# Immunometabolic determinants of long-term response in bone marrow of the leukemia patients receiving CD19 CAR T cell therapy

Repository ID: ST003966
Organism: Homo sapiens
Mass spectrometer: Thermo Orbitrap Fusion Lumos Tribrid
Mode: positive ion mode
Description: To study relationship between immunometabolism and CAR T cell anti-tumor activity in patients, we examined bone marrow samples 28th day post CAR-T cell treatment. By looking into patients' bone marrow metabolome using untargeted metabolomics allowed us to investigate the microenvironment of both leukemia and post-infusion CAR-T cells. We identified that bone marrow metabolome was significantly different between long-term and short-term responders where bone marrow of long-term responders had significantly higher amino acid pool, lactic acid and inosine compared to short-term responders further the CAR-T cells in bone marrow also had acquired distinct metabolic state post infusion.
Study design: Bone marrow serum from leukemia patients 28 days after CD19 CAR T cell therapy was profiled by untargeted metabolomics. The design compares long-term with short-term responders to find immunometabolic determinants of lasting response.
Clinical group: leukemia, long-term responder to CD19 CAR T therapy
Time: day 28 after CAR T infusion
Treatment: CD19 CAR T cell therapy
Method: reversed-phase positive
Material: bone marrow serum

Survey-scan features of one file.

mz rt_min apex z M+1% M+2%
1388.372 7.56 1.0e7 - - -
1388.229 7.56 1.0e7 - - -
1079.847 7.56 9.0e6 3 151 -
1388.801 7.56 7.7e6 - - -
1388.085 7.56 7.1e6 1 53 -
1214.450 7.56 6.2e6 - - -
1388.658 7.57 9.0e6 - - -
439.188 7.73 2.1e7 2 46 -
1274.636 7.77 5.7e7 1 3 -
1274.493 7.77 5.5e7 1 6 -
1274.349 7.77 5.3e7 1 12 -
1115.182 7.77 4.2e7 1 5 -
1115.307 7.77 4.2e7 - - -
1274.207 7.77 4.2e7 1 26 -
1274.778 7.77 4.0e7 - - -
1115.057 7.77 3.2e7 2 105 -
1274.922 7.77 2.9e7 - - -
1274.063 7.77 2.5e7 1 82 -
1115.683 7.77 2.2e7 - - -
1114.932 7.77 2.1e7 2 198 -
1115.808 7.77 1.4e7 - - -
1273.919 7.77 1.2e7 - - -
1114.806 7.77 7.9e6 - - -
1368.521 7.80 5.8e6 - - -
439.160 7.81 1.7e7 1 23 -
1173.015 7.81 1.4e7 - - -
1173.159 7.81 1.2e7 - - -
1172.872 7.81 1.2e7 - - -
474.197 7.81 9.5e6 1 19 -
1172.729 7.81 9.0e6 - - -
1026.389 7.81 7.6e6 - - -
1026.515 7.81 7.1e6 - - -
1173.302 7.81 6.8e6 - - -
1172.585 7.81 6.5e6 1 45 -
479.152 7.81 5.9e6 - - -
457.171 7.81 5.9e6 - - -
263.128 7.81 5.8e6 - - -
682.380 7.82 2.0e7 1 41 10
400.078 7.84 1.5e7 - - -
585.271 7.85 6.5e7 1 36 7
1109.313 7.85 7.5e6 - - -
1109.187 7.85 6.8e6 - - -
1109.061 7.85 5.9e6 2 95 -
314.233 7.87 6.9e6 - - -
178.290 7.87 6.0e6 - - -
1102.186 7.88 1.1e8 1 3 4
1102.061 7.88 1.0e8 1 7 4
1101.936 7.88 7.8e7 2 100 -
1102.562 7.88 6.5e7 - - -
1259.497 7.88 5.2e7 1 8 5
979.722 7.88 4.7e7 - - -
1259.640 7.88 4.6e7 - - -
979.611 7.88 4.0e7 3 116 -
1102.687 7.88 3.9e7 1 7 -
1259.354 7.88 3.7e7 - - -
1259.783 7.88 3.5e7 - - -
980.056 7.88 3.4e7 - - -
1259.211 7.88 3.2e7 1 32 -
979.499 7.88 3.1e7 3 175 -
1086.054 7.88 2.4e7 - - -
1259.926 7.88 2.4e7 - - -
1101.685 7.88 2.3e7 - - -
1259.068 7.88 2.0e7 1 66 -
881.850 7.88 1.3e7 - - -
980.389 7.88 1.1e7 - - -
881.951 7.88 1.1e7 - - -
979.388 7.88 1.1e7 - - -
882.051 7.88 9.3e6 - - -
1241.347 7.88 9.0e6 - - -
882.150 7.88 8.6e6 - - -
1107.312 7.88 6.8e6 - - -
881.750 7.88 6.4e6 - - -
1122.568 7.88 5.8e6 - - -
1101.560 7.88 5.7e6 - - -
1101.811 7.89 5.0e7 2 211 -
1086.179 7.89 2.5e7 - - -
1085.929 7.89 1.6e7 2 80 -
1241.204 7.89 1.2e7 - - -
965.493 7.89 1.1e7 - - -
1241.490 7.89 1.0e7 - - -
1086.680 7.89 9.8e6 - - -
1085.803 7.89 9.6e6 2 200 -
965.382 7.89 9.5e6 3 119 -
1086.555 7.89 9.3e6 - - -
1241.060 7.89 8.1e6 - - -
178.287 7.89 7.7e6 - - -
1240.917 7.89 7.6e6 - - -
965.827 7.89 7.4e6 - - -
1107.437 7.89 7.1e6 - - -
1258.926 7.89 6.7e6 - - -
664.370 7.92 6.2e6 - - -
1156.694 7.97 2.0e7 - - -
1156.568 7.97 2.0e7 - - -
1156.443 7.97 1.4e7 1 11 -
1321.648 7.97 1.1e7 - - -
1156.318 7.97 1.1e7 2 153 -
1157.069 7.97 9.5e6 - - -
1156.944 7.97 9.3e6 - - -
1321.934 7.97 8.3e6 - - -
1321.505 7.97 8.1e6 1 27 -
1321.362 7.97 7.0e6 1 43 -
1156.193 7.97 6.8e6 1 80 -
1028.284 7.97 6.6e6 - - -
1321.792 7.97 8.6e6 - - -
439.160 8.01 5.2e7 1 25 4
474.197 8.01 2.1e7 1 22 -
421.150 8.01 1.5e7 1 22 -
479.153 8.01 1.0e7 1 27 -
1159.529 8.06 3.0e7 - - -
1023.174 8.06 2.3e7 - - -
1087.248 8.06 2.2e7 - - -
1023.233 8.06 1.8e7 - - -
1023.351 8.06 1.8e7 - - -
1159.998 8.06 1.4e7 1 21 -
1023.116 8.06 1.3e7 - - -
1159.930 8.06 1.3e7 - - -
1023.528 8.06 1.3e7 - - -
1086.934 8.06 1.1e7 2 142 -
1023.588 8.06 1.1e7 - - -
966.442 8.06 1.1e7 - - -
1337.763 8.06 1.0e7 - - -
966.555 8.06 1.0e7 - - -
1242.065 8.06 8.5e6 2 159 -
1151.059 8.06 8.0e6 - - -
915.788 8.06 7.4e6 - - -
1337.685 8.06 7.2e6 - - -
1159.597 8.07 3.0e7 - - -
1087.185 8.07 2.8e7 - - -
1159.664 8.07 2.6e7 1 9 -
1023.292 8.07 2.4e7 - - -
1087.311 8.07 2.4e7 - - -
1079.181 8.07 1.9e7 - - -
1087.060 8.07 1.8e7 - - -
1242.281 8.07 1.8e7 - - -
1242.353 8.07 1.8e7 - - -
1159.865 8.07 1.8e7 1 13 -
1159.396 8.07 1.7e7 - - -
1087.373 8.07 1.7e7 - - -
1159.462 8.07 1.7e7 - - -
1086.997 8.07 1.6e7 2 84 -
1159.731 8.07 1.5e7 - - -
1242.426 8.07 1.4e7 - - -
1159.797 8.07 1.4e7 1 19 -
1023.469 8.07 1.2e7 1 18 -
966.499 8.07 1.1e7 1 43 -
1242.138 8.07 1.0e7 2 98 -
1448.991 8.07 9.5e6 - - -
1079.368 8.07 9.0e6 - - -
1150.993 8.07 9.0e6 - - -
1338.073 8.07 8.9e6 - - -
1151.125 8.07 8.8e6 - - -
1337.918 8.07 8.3e6 - - -
1079.309 8.07 8.0e6 - - -
966.387 8.07 7.9e6 - - -
1015.643 8.07 7.7e6 - - -
1233.133 8.07 7.3e6 - - -
1242.854 8.07 6.7e6 - - -
1449.075 8.07 6.6e6 3 134 -
966.722 8.07 6.5e6 - - -
1338.150 8.07 5.9e6 - - -
1023.411 8.08 1.8e7 - - -
1087.122 8.08 1.8e7 - - -
1242.496 8.08 1.7e7 - - -
178.289 8.08 1.1e7 - - -
1015.819 8.08 1.0e7 - - -
1449.244 8.08 9.9e6 - - -
1079.056 8.08 9.3e6 - - -
1337.840 8.08 9.2e6 - - -
1079.119 8.08 8.7e6 - - -
1016.054 8.08 7.9e6 - - -
1078.992 8.08 7.6e6 - - -
1015.583 8.08 5.9e6 - - -
1232.991 8.08 5.8e6 2 100 -
1150.926 8.08 5.7e6 3 140 -
1233.064 8.08 5.7e6 - - -
1449.662 8.08 5.7e6 - - -
1079.245 8.09 1.4e7 - - -
1233.277 8.09 1.0e7 - - -
1242.711 8.09 9.0e6 - - -
1449.327 8.09 8.1e6 - - -
1023.056 8.09 7.3e6 - - -
1015.701 8.09 6.6e6 - - -
1233.207 8.09 6.5e6 - - -
316.248 8.11 1.9e7 - - -
430.316 8.19 9.0e6 - - -
226.180 8.20 7.3e6 - - -
274.274 8.31 1.5e7 - - -
181.086 8.36 9.0e6 - - -
223.097 8.36 5.7e6 - - -
439.189 8.38 1.6e8 2 51 -
351.172 8.38 1.2e8 2 38 -
456.332 8.38 6.9e6 - - -
877.369 8.39 3.4e7 1 47 14
342.167 8.39 1.9e7 2 44 -
583.255 8.51 4.7e7 1 34 5
583.757 8.51 1.2e7 - - -
458.348 8.54 1.4e7 1 29 -
344.279 8.55 5.7e6 - - -
453.176 8.61 1.1e7 1 22 -
255.178 8.62 6.1e6 1 14 -
